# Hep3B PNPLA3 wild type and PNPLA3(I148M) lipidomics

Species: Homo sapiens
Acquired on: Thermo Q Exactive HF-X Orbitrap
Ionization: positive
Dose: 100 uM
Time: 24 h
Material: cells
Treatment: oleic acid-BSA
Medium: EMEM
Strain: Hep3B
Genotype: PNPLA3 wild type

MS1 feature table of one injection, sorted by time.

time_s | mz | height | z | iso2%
496 | 798.5641 | 1.2e6 | 1 | -
496 | 822.5649 | 6.3e5 | - | -
497 | 722.5334 | 5.8e5 | - | -
498 | 886.5592 | 1.5e6 | 1 | 22
498 | 862.5590 | 9.2e5 | 1 | 18
498 | 385.2735 | 9.1e5 | 1 | -
498 | 387.2894 | 6.0e5 | 1 | -
501 | 824.5797 | 7.0e5 | 1 | -
502 | 339.2893 | 1.7e6 | 1 | -
502 | 359.2579 | 1.3e6 | 1 | -
502 | 795.5166 | 7.4e5 | 1 | 10
502 | 852.5538 | 6.4e5 | 1 | 26
503 | 812.5435 | 2.7e6 | 1 | 15
505 | 719.5702 | 9.0e5 | 1 | -
506 | 776.5783 | 1.3e6 | 1 | 13
510 | 687.5435 | 8.8e5 | 1 | -
511 | 788.5445 | 1.1e6 | 1 | 16
511 | 335.2579 | 5.7e5 | 1 | -
513 | 850.2510 | 8.5e5 | 1 | 69
517 | 717.5540 | 2.5e6 | 1 | -
517 | 429.3726 | 1.7e6 | - | -
517 | 430.3793 | 1.3e6 | 1 | 8
517 | 448.3907 | 7.8e5 | 1 | -
518 | 469.3651 | 1.2e6 | 1 | 10
518 | 680.5776 | 6.1e5 | 1 | -
518 | 710.4754 | 5.9e5 | 1 | -
521 | 679.5747 | 1.3e6 | - | -
522 | 828.5533 | 1.1e6 | 1 | -
522 | 888.5747 | 8.9e5 | 1 | 23
523 | 271.1515 | 7.1e5 | - | -
523 | 659.6000 | 6.9e5 | 1 | -
525 | 702.6482 | 5.9e5 | - | -
525 | 352.2454 | 5.5e5 | 1 | -
526 | 812.5432 | 3.1e6 | 1 | -
526 | 566.4540 | 2.2e6 | - | -
526 | 313.2735 | 1.6e6 | 1 | -
526 | 795.5161 | 8.8e5 | 1 | -
527 | 639.5821 | 1.4e6 | 1 | 14
527 | 520.4335 | 7.4e5 | 1 | -
527 | 817.4980 | 5.8e5 | 1 | -
